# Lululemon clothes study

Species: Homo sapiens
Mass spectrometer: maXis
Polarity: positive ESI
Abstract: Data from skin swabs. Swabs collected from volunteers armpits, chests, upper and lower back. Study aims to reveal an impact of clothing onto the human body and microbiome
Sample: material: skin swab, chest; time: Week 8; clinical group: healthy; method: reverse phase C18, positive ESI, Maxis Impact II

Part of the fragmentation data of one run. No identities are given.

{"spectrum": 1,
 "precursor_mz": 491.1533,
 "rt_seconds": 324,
 "peaks": [[105.038,1039],[149.061,1109],[257.142,634],[285.066,1109],[334.096,10000],[335.101,1232],[371.076,862],[437.351,792],[473.776,704],[475.104,1602]]}

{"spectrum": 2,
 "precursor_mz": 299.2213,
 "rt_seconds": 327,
 "peaks": [[124.116,2842],[147.120,2842],[176.139,4211],[240.230,5366],[241.102,3684],[251.209,2947],[261.224,3157],[265.231,4526],[282.282,10000],[283.287,3369]]}

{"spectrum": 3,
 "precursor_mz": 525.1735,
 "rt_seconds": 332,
 "peaks": [[161.137,1000],[181.121,1206],[281.180,1147],[331.273,1235],[360.266,1588],[489.295,1177],[505.342,1118],[523.213,1442],[523.319,2029],[525.172,10000]]}

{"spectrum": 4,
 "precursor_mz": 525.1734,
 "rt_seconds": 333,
 "peaks": [[133.106,490],[165.094,516],[217.083,490],[335.223,632],[360.271,903],[494.744,477],[522.317,555],[523.320,1394],[523.351,723],[525.172,10000]]}

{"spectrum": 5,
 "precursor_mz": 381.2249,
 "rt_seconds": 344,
 "peaks": [[109.096,313],[199.056,313],[239.132,313],[239.154,404],[246.959,394],[249.063,343],[294.277,364],[320.296,1373],[321.297,394],[381.225,10000]]}

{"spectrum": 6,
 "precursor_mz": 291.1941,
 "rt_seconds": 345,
 "peaks": [[107.086,2500],[153.092,2413],[177.123,2759],[193.119,3535],[195.117,2759],[243.215,2500],[255.225,3103],[275.199,2585],[285.127,2413],[291.191,10000]]}

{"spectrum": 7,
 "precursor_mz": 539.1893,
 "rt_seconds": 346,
 "peaks": [[101.095,865],[117.091,1331],[135.101,769],[163.110,689],[175.135,1122],[215.134,689],[221.155,737],[233.176,1699],[537.334,1186],[539.191,10000]]}

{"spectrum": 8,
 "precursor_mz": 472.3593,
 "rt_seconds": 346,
 "peaks": [[173.133,2688],[236.148,4370],[245.107,2773],[284.154,3110],[327.193,2942],[335.174,2688],[411.250,2942],[425.268,2688],[466.282,3530],[472.364,10000]]}

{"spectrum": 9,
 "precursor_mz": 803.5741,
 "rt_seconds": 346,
 "peaks": [[115.111,4473],[117.092,3362],[173.153,10000],[174.157,2136],[231.194,5840],[233.177,4246],[249.206,2251],[289.240,1567],[291.217,1852],[407.173,1425]]}

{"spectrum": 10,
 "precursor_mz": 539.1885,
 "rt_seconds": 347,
 "peaks": [[117.090,1609],[121.104,727],[175.133,986],[176.136,986],[209.213,796],[231.193,813],[404.273,640],[536.320,709],[537.305,674],[539.190,10000]]}

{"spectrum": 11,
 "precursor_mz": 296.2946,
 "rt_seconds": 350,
 "peaks": [[109.057,2393],[121.100,2051],[123.076,2307],[165.128,1965],[185.112,3162],[201.045,2051],[230.255,2136],[235.213,2136],[280.133,1709],[296.293,10000]]}

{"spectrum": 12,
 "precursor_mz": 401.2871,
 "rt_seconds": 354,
 "peaks": [[109.026,559],[133.065,809],[213.047,416],[296.294,3401],[297.301,428],[335.227,392],[350.242,404],[357.721,428],[399.352,428],[401.285,10000]]}

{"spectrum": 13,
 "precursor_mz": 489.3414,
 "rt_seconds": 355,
 "peaks": [[99.081,944],[187.828,1062],[213.154,1091],[261.040,944],[368.207,1210],[375.160,1121],[469.229,1151],[487.301,1652],[487.336,1091],[489.339,10000]]}

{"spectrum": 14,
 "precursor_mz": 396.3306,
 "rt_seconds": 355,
 "peaks": [[127.051,3076],[135.121,2649],[159.156,3503],[165.053,3333],[239.149,3247],[252.039,2649],[266.171,2649],[296.295,10000],[297.303,2905],[379.304,8120]]}

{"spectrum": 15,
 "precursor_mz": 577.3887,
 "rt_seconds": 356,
 "peaks": [[106.058,2734],[155.083,2333],[217.136,2467],[333.127,2534],[365.137,2600],[401.235,2400],[574.316,2600],[575.323,3267],[575.802,2666],[577.390,10000]]}

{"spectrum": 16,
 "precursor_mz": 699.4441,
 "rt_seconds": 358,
 "peaks": [[165.090,790],[193.125,814],[209.155,1070],[279.962,837],[283.150,1418],[336.209,861],[374.329,930],[401.220,930],[511.339,2000],[699.443,10000]]}

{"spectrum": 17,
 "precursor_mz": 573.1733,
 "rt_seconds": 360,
 "peaks": [[109.101,205],[173.114,211],[201.095,259],[227.120,217],[233.075,229],[289.217,223],[381.091,368],[451.133,350],[535.395,211],[573.172,10000]]}

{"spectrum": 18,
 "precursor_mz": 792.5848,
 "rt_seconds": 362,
 "peaks": [[115.111,6724],[117.092,6475],[173.153,10000],[175.130,4805],[231.197,4058],[233.176,3132],[614.332,1780],[615.337,1957],[702.408,1708],[790.514,1993]]}

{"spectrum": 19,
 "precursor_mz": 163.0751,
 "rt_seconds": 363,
 "peaks": [[105.035,5088],[163.077,10000]]}

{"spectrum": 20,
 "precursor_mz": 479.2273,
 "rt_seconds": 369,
 "peaks": [[97.065,2388],[116.062,2388],[159.114,2837],[177.107,2462],[205.123,3284],[239.151,2537],[287.193,2388],[411.318,2837],[477.284,3508],[479.227,10000]]}

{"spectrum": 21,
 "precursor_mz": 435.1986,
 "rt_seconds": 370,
 "peaks": [[177.117,1682],[246.093,1954],[303.191,1455],[304.993,1545],[363.178,3408],[365.184,2136],[375.256,1864],[419.174,4226],[420.182,2546],[435.197,10000]]}

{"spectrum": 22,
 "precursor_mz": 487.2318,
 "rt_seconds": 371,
 "peaks": [[111.082,3101],[123.119,1818],[155.068,1711],[229.192,1925],[247.138,1765],[279.234,1765],[285.161,1765],[472.301,2032],[485.332,2727],[487.236,10000]]}

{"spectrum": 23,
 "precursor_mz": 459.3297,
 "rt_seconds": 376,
 "peaks": [[89.062,847],[95.051,917],[169.124,776],[211.116,1012],[262.120,941],[292.693,800],[300.168,894],[419.175,894],[457.327,847],[459.331,10000]]}

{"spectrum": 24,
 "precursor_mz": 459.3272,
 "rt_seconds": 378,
 "peaks": [[119.085,712],[135.114,814],[267.176,840],[273.147,789],[297.228,942],[315.186,789],[350.198,865],[440.263,789],[443.185,789],[459.329,10000]]}

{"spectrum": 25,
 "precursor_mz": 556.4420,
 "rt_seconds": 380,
 "peaks": [[137.098,3425],[387.210,3518],[413.372,3057],[473.339,8521],[474.349,10000],[509.183,3057],[553.346,3057],[554.013,4075],[554.353,5186],[554.418,3057]]}

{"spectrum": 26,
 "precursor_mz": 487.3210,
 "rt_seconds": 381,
 "peaks": [[93.075,3303],[107.091,3579],[196.120,3027],[251.168,3303],[407.336,4036],[456.784,3027],[476.277,3394],[485.299,3303],[485.337,4128],[487.321,10000]]}

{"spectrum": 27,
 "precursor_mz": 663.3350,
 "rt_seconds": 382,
 "peaks": [[181.164,491],[195.064,701],[365.273,519],[407.941,491],[527.395,491],[543.380,1277],[544.386,771],[654.402,491],[661.454,898],[663.338,10000]]}

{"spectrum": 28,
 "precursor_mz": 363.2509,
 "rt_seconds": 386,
 "peaks": [[89.054,2397],[165.069,1696],[176.080,1521],[178.147,2222],[235.203,1871],[264.083,1404],[281.246,1345],[298.220,1345],[361.282,1871],[363.249,10000]]}

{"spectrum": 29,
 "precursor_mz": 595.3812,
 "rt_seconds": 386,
 "peaks": [[129.101,899],[133.101,899],[166.048,1063],[166.089,899],[305.173,1090],[325.228,899],[517.372,1417],[575.408,1581],[593.318,954],[595.384,10000]]}

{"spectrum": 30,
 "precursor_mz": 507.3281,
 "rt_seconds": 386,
 "peaks": [[77.007,936],[104.068,1140],[107.082,936],[157.098,1287],[189.157,1024],[421.218,1842],[444.179,1024],[468.811,994],[504.336,1140],[507.331,10000]]}

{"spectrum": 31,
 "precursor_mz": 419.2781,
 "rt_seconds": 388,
 "peaks": [[89.064,1042],[163.079,1284],[179.057,1146],[204.077,1389],[283.170,1077],[372.285,1284],[375.249,1007],[375.284,1354],[417.247,1042],[419.273,10000]]}

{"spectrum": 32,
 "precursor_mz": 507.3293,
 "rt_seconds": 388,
 "peaks": [[127.140,515],[155.060,483],[157.080,531],[177.112,483],[189.162,483],[241.152,515],[276.156,692],[335.178,515],[505.356,741],[507.327,10000]]}

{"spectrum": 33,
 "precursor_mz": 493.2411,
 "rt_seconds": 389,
 "peaks": [[89.062,2217],[109.101,1626],[121.054,1774],[195.058,2069],[231.099,2020],[329.169,1626],[397.303,1675],[421.214,4236],[491.344,3005],[493.240,10000]]}

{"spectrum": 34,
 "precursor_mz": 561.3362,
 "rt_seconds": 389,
 "peaks": [[133.080,3831],[173.152,5745],[194.141,4894],[253.106,4149],[296.216,4470],[303.187,3937],[543.815,4361],[554.694,4470],[559.358,7126],[561.343,10000]]}

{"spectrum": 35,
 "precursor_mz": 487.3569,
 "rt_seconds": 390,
 "peaks": [[125.097,1493],[193.163,1493],[205.080,1284],[232.126,1389],[263.181,1493],[299.198,1250],[329.227,1875],[385.230,1423],[485.294,1459],[487.360,10000]]}

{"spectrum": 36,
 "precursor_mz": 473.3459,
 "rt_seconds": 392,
 "peaks": [[84.089,789],[119.046,679],[125.056,624],[165.123,715],[191.096,679],[209.161,679],[408.270,642],[455.303,753],[455.332,642],[473.345,10000]]}

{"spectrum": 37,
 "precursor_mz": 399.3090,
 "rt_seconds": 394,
 "peaks": [[127.073,1053],[147.125,867],[161.067,1270],[189.042,959],[293.037,867],[296.302,959],[355.222,898],[397.287,2632],[397.375,867],[399.307,10000]]}

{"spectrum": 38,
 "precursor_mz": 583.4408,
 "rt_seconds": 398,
 "peaks": [[89.063,3315],[133.085,2303],[169.195,2979],[177.110,4158],[186.121,2585],[213.221,2529],[327.198,2979],[415.256,2698],[451.358,2247],[583.433,10000]]}

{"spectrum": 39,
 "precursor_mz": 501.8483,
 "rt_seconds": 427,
 "peaks": [[89.064,3206],[90.063,3867],[111.121,3867],[113.127,3396],[133.085,10000],[276.153,3773],[283.172,7261],[330.240,3583],[395.221,5280],[432.215,3867]]}

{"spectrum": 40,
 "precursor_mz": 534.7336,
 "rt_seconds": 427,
 "peaks": [[115.113,3967],[117.092,10000],[118.096,1949],[159.138,1299],[173.153,3040],[174.157,2390],[175.134,10000],[233.174,5986],[291.214,2483],[457.348,1508]]}

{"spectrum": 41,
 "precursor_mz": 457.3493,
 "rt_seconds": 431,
 "peaks": [[92.060,1021],[95.086,1171],[110.114,1081],[137.129,961],[173.046,901],[174.091,961],[178.110,931],[178.129,961],[191.859,931],[457.350,10000]]}

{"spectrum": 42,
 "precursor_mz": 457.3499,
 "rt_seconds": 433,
 "peaks": [[81.033,701],[85.118,970],[97.065,836],[191.162,1024],[233.062,701],[286.282,755],[331.200,944],[339.221,728],[381.354,862],[457.351,10000]]}

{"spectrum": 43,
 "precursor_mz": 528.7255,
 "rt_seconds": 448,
 "peaks": [[87.046,897],[89.065,920],[101.099,1104],[115.076,1241],[115.110,1241],[117.091,10000],[175.131,8643],[175.180,989],[233.172,3586],[500.203,1127]]}

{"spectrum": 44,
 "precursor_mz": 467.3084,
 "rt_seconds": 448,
 "peaks": [[89.062,2764],[99.081,1974],[111.113,1908],[133.088,3816],[217.112,2106],[231.156,2040],[239.154,2764],[351.201,2566],[359.252,2764],[467.310,10000]]}

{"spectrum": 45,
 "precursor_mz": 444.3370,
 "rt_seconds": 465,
 "peaks": [[115.076,2190],[115.112,5557],[116.116,1396],[117.091,10000],[173.154,6064],[175.133,6191],[176.136,1650],[233.175,6855],[367.264,1428],[426.321,1714]]}

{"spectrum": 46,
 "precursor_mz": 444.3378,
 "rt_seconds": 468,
 "peaks": [[101.096,1245],[115.077,2688],[115.112,5176],[116.080,1641],[117.092,10000],[173.153,3538],[175.134,4783],[176.141,1877],[233.174,5020],[291.219,1443]]}

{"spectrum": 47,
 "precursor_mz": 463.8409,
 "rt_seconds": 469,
 "peaks": [[81.032,6914],[97.087,2120],[115.095,1843],[115.112,7095],[116.118,1936],[117.089,4285],[173.152,10000],[174.158,3962],[215.124,1981],[273.184,1752]]}

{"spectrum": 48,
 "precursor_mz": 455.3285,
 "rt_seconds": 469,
 "peaks": [[81.031,5513],[97.105,1875],[115.113,7046],[117.091,10000],[118.094,1903],[173.155,6333],[175.133,9346],[233.175,4490],[291.215,3779],[349.255,2159]]}

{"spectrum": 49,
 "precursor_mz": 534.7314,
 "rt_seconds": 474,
 "peaks": [[81.031,1194],[115.112,2471],[117.091,10000],[118.095,878],[157.123,1194],[173.154,2952],[175.134,4988],[233.176,3652],[234.176,1300],[291.216,1464]]}

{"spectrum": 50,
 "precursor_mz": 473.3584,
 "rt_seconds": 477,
 "peaks": [[115.111,2712],[117.091,10000],[118.094,1724],[135.103,839],[159.138,1276],[173.152,3289],[175.133,5806],[233.175,1816],[291.212,1252],[465.331,828]]}

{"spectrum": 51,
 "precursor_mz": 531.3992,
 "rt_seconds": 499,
 "peaks": [[99.081,829],[115.076,2087],[115.111,4402],[117.091,10000],[173.154,4092],[175.133,5562],[176.137,693],[231.194,701],[233.176,2321],[291.218,1643]]}

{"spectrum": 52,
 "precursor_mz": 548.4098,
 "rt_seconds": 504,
 "peaks": [[101.096,1971],[115.111,4788],[117.091,10000],[173.153,4812],[174.156,1257],[175.132,6323],[231.194,1113],[233.174,3313],[291.219,1173],[298.344,1523]]}

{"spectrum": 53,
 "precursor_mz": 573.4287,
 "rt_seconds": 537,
 "peaks": [[81.034,1709],[115.116,3931],[117.096,10000],[118.099,1100],[173.161,5557],[175.140,9624],[176.145,1257],[233.185,4580],[291.232,1216],[465.363,1069]]}

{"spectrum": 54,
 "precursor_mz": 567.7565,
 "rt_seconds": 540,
 "peaks": [[99.086,1510],[115.081,2449],[115.119,4612],[117.098,10000],[118.088,1674],[173.165,3142],[174.169,1796],[175.145,7183],[233.188,7632],[349.276,3103]]}

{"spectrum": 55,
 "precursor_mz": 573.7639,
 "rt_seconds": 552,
 "peaks": [[101.110,1743],[115.090,2349],[115.126,2278],[117.107,10000],[173.176,5410],[174.181,2527],[175.156,7012],[176.159,1531],[233.205,5767],[291.259,3665]]}

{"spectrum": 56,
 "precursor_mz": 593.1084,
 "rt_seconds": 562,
 "peaks": [[87.059,1713],[99.097,1898],[115.132,10000],[117.112,5137],[118.116,2454],[173.182,2825],[175.165,6157],[231.235,3240],[233.219,3657],[372.327,1759]]}

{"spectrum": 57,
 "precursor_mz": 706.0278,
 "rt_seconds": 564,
 "peaks": [[101.120,2028],[115.099,2096],[115.136,7046],[116.139,2096],[117.115,9038],[173.185,10000],[175.167,9209],[231.249,4260],[233.219,4604],[291.275,2302]]}

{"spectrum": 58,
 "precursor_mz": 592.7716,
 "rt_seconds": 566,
 "peaks": [[87.069,2069],[115.135,2356],[117.115,10000],[173.188,2644],[175.168,6094],[233.055,2126],[233.223,6323],[291.269,2069],[349.330,2529],[407.381,2413]]}

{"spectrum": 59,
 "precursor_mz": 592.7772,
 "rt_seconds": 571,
 "peaks": [[115.102,1653],[115.138,3601],[117.118,10000],[173.192,4832],[175.172,6909],[176.184,1610],[233.231,3772],[234.232,2034],[331.312,1483],[349.340,2076]]}

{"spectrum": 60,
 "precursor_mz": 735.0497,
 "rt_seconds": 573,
 "peaks": [[101.124,2959],[115.122,3372],[115.140,9702],[117.119,10000],[118.124,3018],[173.196,8403],[175.174,5503],[231.252,4734],[233.231,3196],[407.408,3550]]}

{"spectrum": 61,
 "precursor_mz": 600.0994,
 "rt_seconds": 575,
 "peaks": [[115.140,5537],[117.121,9863],[173.167,2422],[173.196,10000],[174.198,2698],[175.176,6987],[233.235,6987],[244.231,2111],[291.293,3391],[407.411,2111]]}

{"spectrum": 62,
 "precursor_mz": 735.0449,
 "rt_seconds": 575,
 "peaks": [[101.125,2367],[115.106,2463],[115.141,5220],[117.120,4639],[173.197,10000],[175.177,6616],[199.224,2656],[231.253,2705],[233.232,3962],[291.288,4155]]}

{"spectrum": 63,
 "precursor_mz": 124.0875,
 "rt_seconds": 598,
 "peaks": [[75.963,10000]]}

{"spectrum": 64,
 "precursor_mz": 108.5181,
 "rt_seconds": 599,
 "peaks": [[87.010,2517],[88.010,2014],[89.010,2302],[89.967,2446],[91.014,2517],[97.018,2230],[98.020,10000],[100.021,2517],[101.023,2302],[106.998,2374]]}

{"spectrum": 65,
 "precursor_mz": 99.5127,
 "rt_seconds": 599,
 "peaks": [[79.025,10000],[82.005,4844],[88.009,6562],[88.030,5938],[91.013,5312],[91.037,5469],[94.952,4688],[96.063,4062],[97.017,9531]]}

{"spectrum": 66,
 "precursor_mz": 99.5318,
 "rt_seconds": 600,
 "peaks": [[74.937,1078],[79.019,1814],[84.960,2009],[88.022,10000],[89.005,1471],[89.019,1666],[90.942,1127],[97.012,2744],[97.030,1814],[98.007,4070]]}
